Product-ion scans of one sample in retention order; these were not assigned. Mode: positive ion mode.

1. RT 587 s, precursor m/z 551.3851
551.386 (100)  389.265 (1)  338.116 (1)  337.112 (2)
240.927 (1)

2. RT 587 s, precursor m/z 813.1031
795.563 (61)  737.524 (57)  679.475 (69)  621.434 (80)
563.391 (100)  505.348 (100)  447.302 (83)  389.263 (74)
157.107 (56)  117.094 (69)

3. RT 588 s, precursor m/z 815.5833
815.583 (100)  737.521 (1)  679.477 (1)  621.434 (1)
563.392 (1)  505.348 (1)  447.304 (1)  117.095 (1)

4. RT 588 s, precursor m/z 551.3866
551.386 (100)  549.350 (1)  505.358 (1)  338.115 (2)
337.114 (1)  233.086 (1)  216.928 (1)  175.140 (1)
158.970 (1)  117.094 (1)

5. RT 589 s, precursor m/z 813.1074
737.521 (54)  679.478 (80)  621.434 (92)  563.391 (94)
505.348 (100)  447.305 (85)  389.261 (74)  186.129 (55)
175.138 (65)  117.094 (68)

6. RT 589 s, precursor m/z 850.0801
818.087 (1)  817.588 (5)  817.087 (19)  816.587 (43)
816.085 (80)  815.911 (1)  815.582 (100)  815.076 (4)
814.576 (4)  802.915 (1)

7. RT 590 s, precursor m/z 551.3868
551.386 (100)  338.114 (1)  337.106 (1)

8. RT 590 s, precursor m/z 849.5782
817.589 (5)  817.087 (20)  816.586 (49)  816.085 (88)
815.583 (100)  815.079 (5)  814.575 (5)  803.238 (1)
802.908 (1)

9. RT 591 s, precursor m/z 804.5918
802.909 (100)  802.065 (15)  801.564 (39)  801.060 (59)
800.556 (18)  563.392 (9)  505.349 (12)  447.304 (13)
389.262 (12)  117.095 (9)

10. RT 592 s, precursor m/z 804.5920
802.911 (83)  802.565 (10)  802.063 (24)  801.564 (65)
801.060 (100)  800.560 (33)  679.478 (7)  621.438 (7)
505.348 (8)  447.304 (10)

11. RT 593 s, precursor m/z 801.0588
801.061 (100)  799.548 (4)  737.517 (3)  679.479 (3)
621.433 (3)  563.391 (3)  505.346 (4)  447.307 (4)
175.138 (3)  117.094 (3)

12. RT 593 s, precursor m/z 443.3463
443.345 (100)  441.328 (8)  389.181 (8)  315.101 (3)
240.925 (3)  90.980 (4)

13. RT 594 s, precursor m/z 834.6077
801.061 (92)  800.559 (100)  679.476 (43)  621.433 (40)
505.348 (48)  447.304 (59)  389.264 (56)  175.139 (43)
157.109 (38)  117.094 (63)

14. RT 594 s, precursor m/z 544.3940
541.707 (11)  541.368 (22)  505.347 (9)  447.301 (12)
438.301 (9)  338.119 (22)  337.115 (100)  233.084 (15)
226.957 (14)  117.095 (10)

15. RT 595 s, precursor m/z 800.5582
800.557 (100)  778.056 (1)  777.558 (1)  737.522 (1)
679.479 (1)  621.433 (1)  563.395 (1)  505.344 (1)
447.302 (2)  117.095 (2)

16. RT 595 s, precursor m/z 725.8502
725.851 (100)  724.264 (2)  724.017 (1)  723.494 (1)
525.365 (1)  496.839 (1)  496.346 (1)  467.321 (3)
438.300 (1)  409.277 (1)

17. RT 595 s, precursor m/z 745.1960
745.199 (100)  743.521 (5)  726.520 (7)  726.189 (14)
725.848 (27)  725.517 (30)  720.495 (3)  467.320 (3)
226.957 (4)  117.095 (3)

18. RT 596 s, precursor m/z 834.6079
801.562 (58)  801.060 (73)  800.557 (100)  621.433 (20)
505.347 (26)  447.307 (30)  389.259 (23)  226.957 (26)
175.139 (21)  117.094 (21)

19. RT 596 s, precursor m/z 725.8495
725.852 (100)  724.015 (1)  525.370 (1)  505.347 (1)
467.322 (1)  438.301 (1)  389.263 (1)  351.237 (1)
226.957 (1)  216.929 (1)

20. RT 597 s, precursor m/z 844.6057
844.604 (100)  842.600 (1)  842.257 (1)  816.585 (2)
816.086 (7)  815.582 (10)  814.575 (1)  679.475 (1)
505.345 (1)  447.312 (1)

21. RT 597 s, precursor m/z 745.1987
745.200 (100)  743.513 (3)  743.025 (2)  742.179 (2)
726.518 (5)  726.186 (12)  725.852 (13)  725.516 (15)
720.499 (2)  226.957 (2)

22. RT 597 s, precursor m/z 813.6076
795.558 (65)  737.522 (73)  679.480 (68)  621.438 (86)
563.391 (89)  505.350 (89)  447.308 (100)  389.263 (73)
226.955 (64)  175.139 (74)

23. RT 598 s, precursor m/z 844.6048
844.604 (100)  842.596 (1)  816.087 (1)  815.582 (2)
737.517 (1)  563.390 (1)  505.346 (1)  447.305 (1)
389.263 (1)  117.094 (1)

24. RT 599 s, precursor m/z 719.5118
719.512 (100)  718.007 (3)  717.816 (7)  717.497 (4)
703.737 (3)  554.897 (3)  505.348 (4)  438.302 (5)
409.282 (3)  226.958 (6)

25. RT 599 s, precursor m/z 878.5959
847.111 (3)  846.612 (6)  846.107 (24)  845.608 (62)
845.501 (2)  845.106 (99)  844.604 (100)  844.096 (5)
843.600 (6)  226.957 (4)

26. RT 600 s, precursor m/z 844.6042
844.603 (100)  679.475 (1)  563.389 (1)  505.347 (1)
447.304 (1)  389.261 (1)

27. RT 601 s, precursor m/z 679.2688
677.490 (2)  676.479 (2)  367.151 (4)  366.150 (23)
365.145 (100)  338.118 (9)  337.114 (40)  243.106 (1)
226.956 (2)  200.958 (1)

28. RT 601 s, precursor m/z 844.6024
844.604 (100)  679.477 (1)  505.348 (1)

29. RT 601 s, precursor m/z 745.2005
745.198 (100)  743.506 (2)  742.522 (1)  741.845 (1)
726.190 (3)  725.851 (6)  725.513 (6)  496.341 (2)
467.322 (2)  226.958 (2)

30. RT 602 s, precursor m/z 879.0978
876.629 (1)  847.116 (2)  846.611 (6)  846.108 (18)
845.607 (43)  845.105 (80)  844.603 (100)  844.100 (5)
843.598 (5)

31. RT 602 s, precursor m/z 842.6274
737.521 (87)  679.478 (77)  621.434 (89)  563.390 (90)
505.346 (100)  447.305 (87)  389.261 (64)  186.130 (62)
175.138 (59)  117.094 (63)

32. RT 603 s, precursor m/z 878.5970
847.111 (2)  846.609 (6)  846.108 (21)  845.605 (56)
845.105 (93)  844.603 (100)  844.099 (5)  843.595 (4)

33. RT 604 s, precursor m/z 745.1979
745.199 (100)  743.576 (1)  743.521 (1)  726.184 (3)
725.851 (4)  725.517 (4)  679.477 (1)  525.366 (2)
447.306 (1)  226.958 (2)

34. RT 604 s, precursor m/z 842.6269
795.566 (49)  737.520 (78)  679.473 (74)  621.430 (86)
563.389 (92)  505.346 (100)  447.304 (83)  389.260 (67)
186.130 (45)  117.094 (63)

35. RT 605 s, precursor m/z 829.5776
829.580 (100)  827.591 (3)  803.913 (3)  803.578 (7)
803.242 (5)  621.434 (2)  563.392 (3)  505.345 (2)
447.305 (3)  389.262 (3)

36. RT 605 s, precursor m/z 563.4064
561.388 (34)  561.050 (29)  560.715 (42)  505.349 (22)
447.301 (27)  389.264 (27)  380.254 (22)  226.958 (100)
158.968 (64)  90.979 (36)

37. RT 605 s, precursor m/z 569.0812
566.405 (6)  563.390 (10)  505.344 (12)  447.305 (12)
438.300 (6)  389.261 (11)  313.209 (6)  226.957 (100)
158.969 (78)  90.979 (17)

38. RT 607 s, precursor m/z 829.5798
829.579 (100)  827.923 (2)  827.581 (2)  803.905 (3)
803.574 (5)  803.243 (5)  679.477 (2)  621.435 (2)
505.345 (2)  447.305 (2)

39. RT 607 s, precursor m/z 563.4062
561.397 (28)  561.052 (30)  560.720 (38)  447.300 (15)
409.276 (12)  389.260 (13)  313.206 (12)  226.957 (100)
158.968 (57)  90.978 (20)

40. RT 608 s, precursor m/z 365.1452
365.145 (100)  363.206 (3)  243.106 (7)  226.958 (17)
158.969 (38)  105.038 (3)  90.979 (62)

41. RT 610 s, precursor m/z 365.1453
365.146 (100)  243.106 (8)  226.955 (9)  184.896 (3)
158.969 (32)  90.978 (51)

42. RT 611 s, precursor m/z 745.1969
745.197 (100)  742.529 (1)  679.472 (1)  554.887 (1)
525.362 (1)  496.347 (1)  467.319 (2)  438.302 (1)
409.272 (1)  226.958 (1)

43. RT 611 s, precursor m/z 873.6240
873.624 (100)  871.610 (1)  845.102 (1)  844.603 (1)
737.518 (1)  679.475 (1)  621.429 (1)  563.382 (1)
505.345 (1)  447.302 (1)

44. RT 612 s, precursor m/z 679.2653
677.464 (4)  367.154 (4)  366.148 (21)  365.145 (100)
365.068 (1)  338.115 (9)  337.112 (38)  226.958 (2)
216.930 (2)  158.969 (2)

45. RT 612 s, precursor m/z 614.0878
614.085 (54)  611.922 (6)  591.081 (15)  590.749 (42)
590.414 (96)  590.081 (100)  589.735 (6)  589.412 (11)
226.954 (7)  216.929 (11)

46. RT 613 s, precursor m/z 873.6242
873.624 (100)  737.517 (1)  679.479 (1)  621.433 (1)
505.348 (1)  447.303 (1)

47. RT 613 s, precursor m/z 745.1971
745.198 (100)  743.509 (1)  737.516 (1)  679.478 (1)
496.845 (1)  496.341 (1)  467.323 (1)  438.302 (1)
409.276 (1)  226.957 (1)

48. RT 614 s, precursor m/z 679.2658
677.466 (2)  676.488 (2)  367.153 (4)  366.148 (27)
365.145 (100)  338.117 (10)  337.112 (54)  337.046 (1)
226.956 (2)  158.968 (3)

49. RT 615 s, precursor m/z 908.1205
876.139 (2)  875.632 (7)  875.128 (20)  874.628 (46)
874.511 (1)  874.126 (90)  873.624 (100)  873.120 (5)
872.615 (5)  226.957 (2)

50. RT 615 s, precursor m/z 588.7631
563.388 (60)  505.344 (63)  496.342 (30)  467.317 (38)
447.305 (100)  389.259 (88)  331.220 (48)

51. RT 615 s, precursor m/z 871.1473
795.561 (43)  737.520 (61)  679.476 (87)  621.434 (74)
563.389 (100)  505.346 (95)  447.305 (72)  389.259 (54)
175.137 (50)  117.094 (43)

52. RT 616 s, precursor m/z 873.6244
873.623 (100)  679.475 (1)  621.434 (1)  563.390 (1)
505.346 (1)

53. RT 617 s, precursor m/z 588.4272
563.390 (79)  505.348 (100)  467.319 (40)  447.302 (97)
438.298 (61)  409.280 (46)  389.260 (98)  331.212 (40)
313.207 (37)  175.137 (35)

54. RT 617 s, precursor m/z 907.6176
876.130 (2)  875.629 (7)  875.128 (24)  874.626 (59)
874.125 (96)  873.623 (100)  873.117 (4)  872.616 (4)
226.959 (2)

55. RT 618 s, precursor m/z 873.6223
873.622 (100)  737.518 (1)  679.473 (1)  621.433 (1)
563.388 (1)

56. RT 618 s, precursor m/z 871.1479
795.559 (51)  737.517 (66)  679.471 (79)  621.430 (93)
563.387 (100)  505.346 (100)  447.302 (75)  389.259 (49)
186.129 (48)  117.094 (62)

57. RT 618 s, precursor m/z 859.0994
859.101 (100)  857.599 (3)  857.278 (2)  679.473 (2)
621.431 (2)  563.388 (2)  505.349 (2)  447.300 (3)
389.256 (2)  87.047 (1)

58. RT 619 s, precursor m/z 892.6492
859.102 (98)  858.599 (100)  737.513 (60)  679.474 (73)
563.388 (61)  505.346 (85)  447.300 (79)  389.260 (72)
186.128 (62)  117.094 (83)

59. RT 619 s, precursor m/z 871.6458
795.558 (52)  737.516 (86)  679.474 (92)  621.433 (81)
563.387 (100)  505.344 (83)  447.303 (65)  389.260 (58)
186.128 (44)  117.093 (50)

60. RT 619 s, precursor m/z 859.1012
859.099 (100)  857.592 (3)  737.516 (2)  679.471 (3)
563.390 (2)  505.347 (3)  447.300 (2)  389.258 (2)
226.957 (2)  117.093 (2)

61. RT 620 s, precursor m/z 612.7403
610.760 (9)  610.432 (16)  610.095 (34)  609.761 (71)
609.426 (57)  591.411 (6)  591.083 (25)  590.751 (52)
590.413 (100)  590.079 (86)

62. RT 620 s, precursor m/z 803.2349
803.240 (100)  801.623 (4)  800.876 (3)  800.543 (4)
787.799 (3)  745.533 (7)  745.190 (7)  744.864 (7)
265.968 (3)  226.956 (8)

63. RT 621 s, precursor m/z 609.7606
609.762 (100)  608.179 (4)  607.928 (4)  591.084 (9)
590.748 (19)  590.413 (40)  590.079 (51)  337.114 (3)
226.958 (4)  158.968 (3)

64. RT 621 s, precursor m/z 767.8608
764.877 (5)  764.544 (12)  764.207 (6)  746.533 (6)
746.203 (14)  745.865 (36)  745.530 (67)  745.198 (100)
744.863 (90)  226.957 (19)

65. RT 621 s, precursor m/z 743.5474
740.753 (43)  740.506 (100)  740.258 (97)  740.013 (44)
729.507 (41)  679.473 (38)  496.342 (36)  467.323 (66)
389.259 (41)  265.970 (42)

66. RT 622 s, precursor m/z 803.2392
803.239 (100)  801.622 (4)  800.210 (3)  745.871 (3)
745.531 (5)  745.196 (9)  744.863 (6)  438.296 (3)
265.970 (3)  226.956 (5)

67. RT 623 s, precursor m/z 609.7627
609.762 (100)  608.181 (1)  607.923 (1)  590.750 (2)
590.414 (3)  590.078 (5)  505.346 (1)  389.263 (1)
158.969 (1)  90.979 (1)

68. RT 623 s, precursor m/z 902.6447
902.645 (100)  900.977 (1)  875.124 (1)  874.628 (3)
874.124 (8)  873.625 (11)  679.475 (1)  362.934 (1)
226.956 (1)  175.138 (1)

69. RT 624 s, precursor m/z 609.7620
609.762 (100)  590.407 (1)  590.079 (1)  505.345 (1)

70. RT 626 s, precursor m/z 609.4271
609.426 (100)  447.302 (1)

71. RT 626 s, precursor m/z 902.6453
902.644 (100)  874.128 (1)  873.622 (1)  795.557 (1)
737.517 (1)  679.473 (1)  621.433 (1)  563.389 (1)
505.347 (1)  447.302 (1)

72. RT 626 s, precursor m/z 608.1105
563.389 (56)  505.350 (63)  467.318 (49)  447.304 (100)
438.296 (52)  409.275 (48)  389.256 (68)  380.255 (48)
265.968 (62)  226.958 (67)

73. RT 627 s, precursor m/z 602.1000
600.416 (32)  600.078 (60)  599.745 (98)  599.411 (100)
467.319 (31)  447.299 (29)  438.296 (25)  409.279 (24)
389.259 (30)  226.957 (27)

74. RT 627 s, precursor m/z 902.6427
902.644 (100)  795.559 (1)  679.476 (1)  621.431 (1)
563.387 (1)  505.342 (1)

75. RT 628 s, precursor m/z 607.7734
563.387 (98)  505.344 (95)  496.339 (53)  447.304 (100)
438.300 (61)  409.277 (76)  389.260 (89)  313.208 (41)
226.958 (48)  129.990 (43)

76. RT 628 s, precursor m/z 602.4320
600.414 (24)  600.078 (44)  599.743 (93)  599.412 (100)
467.322 (21)  447.305 (31)  438.299 (23)  409.275 (29)
389.262 (37)  380.255 (32)

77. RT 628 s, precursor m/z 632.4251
611.101 (3)  610.761 (10)  610.430 (29)  610.096 (62)
609.761 (100)  609.427 (90)  609.091 (9)  608.755 (5)
226.956 (22)  158.968 (10)

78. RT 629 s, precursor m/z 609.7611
610.096 (65)  609.761 (100)  609.427 (95)  609.089 (5)
608.755 (5)

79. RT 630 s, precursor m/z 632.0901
610.763 (7)  610.431 (27)  610.095 (60)  609.761 (100)
609.428 (83)  609.093 (4)  608.756 (4)  226.957 (16)
158.968 (6)  90.979 (3)

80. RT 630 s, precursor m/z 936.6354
905.150 (2)  904.647 (8)  904.149 (26)  903.649 (58)
903.145 (93)  902.967 (1)  902.644 (100)  902.142 (4)
901.637 (3)  226.957 (1)

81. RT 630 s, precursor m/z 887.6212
887.620 (100)  853.601 (1)  737.518 (2)  621.440 (1)
563.386 (2)  505.345 (2)  447.302 (2)  389.258 (2)
226.957 (1)  157.125 (1)

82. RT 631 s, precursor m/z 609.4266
609.761 (100)  609.427 (89)  609.088 (3)  608.754 (3)

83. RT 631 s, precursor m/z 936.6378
932.661 (1)  905.156 (2)  904.651 (8)  904.149 (27)
903.648 (60)  903.146 (99)  902.644 (100)  902.136 (2)
901.639 (2)  226.955 (1)

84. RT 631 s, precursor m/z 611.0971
611.097 (2)  609.426 (100)  609.089 (3)  608.754 (2)

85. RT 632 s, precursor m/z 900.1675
795.560 (76)  737.516 (98)  679.476 (91)  621.430 (100)
563.386 (95)  505.345 (86)  447.301 (75)  186.128 (67)
175.137 (66)  117.093 (75)

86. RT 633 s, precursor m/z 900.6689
853.602 (50)  795.562 (57)  737.516 (73)  679.472 (100)
621.432 (94)  563.387 (81)  505.343 (75)  447.300 (69)
389.259 (57)  175.136 (46)

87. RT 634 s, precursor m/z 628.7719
628.772 (93)  610.763 (4)  610.429 (14)  610.094 (48)
609.761 (84)  609.426 (100)  609.334 (2)  226.955 (6)
218.925 (4)  90.979 (2)

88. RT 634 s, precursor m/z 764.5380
764.543 (100)  762.769 (6)  762.525 (8)  762.278 (5)
746.201 (5)  745.869 (21)  745.529 (47)  745.197 (76)
744.860 (57)  226.956 (16)

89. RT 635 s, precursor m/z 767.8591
765.538 (19)  765.212 (32)  764.878 (59)  764.542 (100)
764.208 (67)  745.864 (19)  745.528 (42)  745.194 (60)
744.860 (57)  226.956 (29)

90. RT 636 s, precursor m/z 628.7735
628.773 (100)  610.759 (1)  610.428 (6)  610.094 (16)
609.761 (36)  609.426 (35)  226.957 (2)  218.924 (1)
158.969 (2)  90.977 (1)

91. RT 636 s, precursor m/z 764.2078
764.208 (100)  762.024 (5)  746.199 (8)  745.870 (13)
745.529 (35)  745.193 (57)  744.859 (52)  226.955 (18)
216.928 (6)  158.967 (6)

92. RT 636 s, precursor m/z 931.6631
931.663 (100)  904.147 (3)  903.649 (15)  903.145 (44)
902.643 (64)  679.474 (1)  505.344 (1)  265.970 (1)
226.956 (3)  186.127 (1)

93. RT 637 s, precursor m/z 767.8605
765.544 (20)  765.214 (36)  764.875 (73)  764.543 (100)
764.208 (57)  745.865 (14)  745.529 (23)  745.196 (38)
744.860 (34)  226.957 (22)

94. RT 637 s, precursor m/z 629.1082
629.108 (100)  627.425 (1)  610.429 (2)  610.094 (4)
609.760 (9)  609.427 (10)  505.344 (1)  438.294 (1)
226.956 (1)  158.967 (1)

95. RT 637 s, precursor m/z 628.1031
628.101 (100)  610.424 (4)  610.094 (12)  609.762 (23)
609.426 (29)  505.344 (3)  389.255 (3)  226.955 (10)
216.927 (5)  158.968 (5)

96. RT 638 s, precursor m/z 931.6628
931.663 (100)  904.146 (1)  903.644 (3)  903.142 (10)
902.644 (11)  795.556 (1)  679.488 (1)  621.433 (1)
505.340 (1)  226.955 (1)

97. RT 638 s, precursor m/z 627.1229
609.761 (58)  609.425 (69)  505.344 (30)  447.302 (38)
438.300 (27)  389.266 (24)  226.956 (100)  216.925 (53)
158.967 (45)  90.978 (35)

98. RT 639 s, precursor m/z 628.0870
628.084 (100)  621.414 (4)  609.743 (7)  609.409 (11)
563.372 (3)  505.332 (3)  447.289 (4)  389.245 (4)
226.951 (7)  216.922 (4)

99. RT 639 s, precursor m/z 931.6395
931.639 (100)  903.623 (1)  903.120 (2)  902.615 (3)
853.586 (1)  795.538 (1)  737.499 (1)  679.454 (1)
389.249 (1)  226.951 (1)

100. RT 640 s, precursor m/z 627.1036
621.415 (45)  609.411 (58)  447.291 (59)  438.281 (46)
409.264 (51)  389.249 (45)  380.244 (40)  226.951 (100)
216.921 (100)  158.965 (61)

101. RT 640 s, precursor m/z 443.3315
443.332 (100)  233.074 (4)  179.066 (3)  90.978 (5)

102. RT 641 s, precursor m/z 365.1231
365.124 (100)  243.094 (4)  226.944 (18)  161.017 (3)
159.963 (4)  158.958 (45)  90.973 (62)

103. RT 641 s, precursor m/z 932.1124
932.113 (100)  930.604 (7)  903.091 (1)  902.592 (1)
737.474 (1)  679.436 (1)

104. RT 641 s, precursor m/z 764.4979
764.499 (100)  762.485 (2)  761.492 (2)  761.151 (2)
745.822 (4)  745.488 (6)  745.154 (14)  744.816 (13)
226.943 (6)  158.957 (2)

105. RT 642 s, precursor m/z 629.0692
629.069 (100)  505.313 (1)

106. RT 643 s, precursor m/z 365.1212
365.122 (100)  363.194 (3)  363.170 (3)  243.091 (7)
226.942 (23)  158.959 (42)  90.973 (61)

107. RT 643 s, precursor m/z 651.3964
630.074 (10)  629.739 (29)  629.405 (70)  629.070 (100)
628.735 (94)  628.401 (4)  628.062 (4)  338.095 (16)
337.092 (71)  226.942 (2)

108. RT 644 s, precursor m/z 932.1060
932.107 (100)  930.596 (3)

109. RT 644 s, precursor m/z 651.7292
630.404 (3)  630.072 (12)  629.737 (33)  629.402 (62)
629.068 (100)  628.733 (88)  628.396 (3)  628.061 (4)
338.094 (14)  337.091 (67)

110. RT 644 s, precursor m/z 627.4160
621.391 (76)  563.352 (71)  505.311 (74)  496.309 (36)
467.289 (61)  447.275 (100)  438.269 (51)  409.250 (50)
389.234 (60)  380.229 (46)

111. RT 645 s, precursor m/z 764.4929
764.494 (100)  762.217 (1)  761.480 (1)  745.822 (1)
745.481 (3)  745.146 (4)  744.815 (4)  467.291 (1)
226.942 (4)  216.915 (1)

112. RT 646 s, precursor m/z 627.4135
621.389 (86)  563.349 (70)  505.309 (72)  496.307 (52)
467.286 (61)  447.273 (100)  438.266 (66)  409.249 (72)
389.231 (82)  226.941 (47)

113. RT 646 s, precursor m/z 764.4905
764.491 (100)  761.468 (1)  745.813 (2)  745.482 (2)
745.143 (3)  744.813 (4)  496.311 (1)  226.941 (5)
218.909 (1)  216.913 (1)

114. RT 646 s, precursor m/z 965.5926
934.107 (2)  933.607 (10)  933.107 (29)  932.605 (66)
932.421 (1)  932.105 (99)  931.923 (1)  931.602 (100)
930.610 (1)  226.942 (3)

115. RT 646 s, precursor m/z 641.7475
638.732 (29)  622.389 (33)  621.387 (94)  563.351 (70)
505.310 (70)  467.289 (34)  447.274 (100)  389.232 (74)
380.229 (32)  117.087 (36)

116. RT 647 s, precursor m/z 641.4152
622.398 (31)  621.391 (100)  563.349 (58)  505.312 (76)
447.272 (95)  438.269 (32)  409.248 (28)  389.233 (85)
380.228 (29)  117.086 (37)

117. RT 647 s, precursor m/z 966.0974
934.107 (2)  933.608 (8)  933.107 (23)  932.606 (51)
932.104 (89)  931.933 (1)  931.603 (100)  931.371 (1)
931.110 (1)  226.942 (2)

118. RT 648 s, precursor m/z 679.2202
677.425 (5)  647.745 (5)  647.405 (6)  629.074 (3)
628.738 (5)  366.123 (30)  365.120 (100)  338.093 (12)
337.090 (53)  226.941 (5)

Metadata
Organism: Homo sapiens
Mass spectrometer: impact
Study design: Fecal metabolomics of children and adolescents with type 1 diabetes compared with healthy controls. Stool extracts were analysed by untargeted LC-MS/MS, with solvent, resuspension and no-injection blanks and standard mixes as controls.
This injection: material: feces; clinical group: healthy; extract: methanol-water (1:1); method: C18 reverse phase, positive ESI, Bruker Maxis Impact
Project: SEED Grants - - Fecal
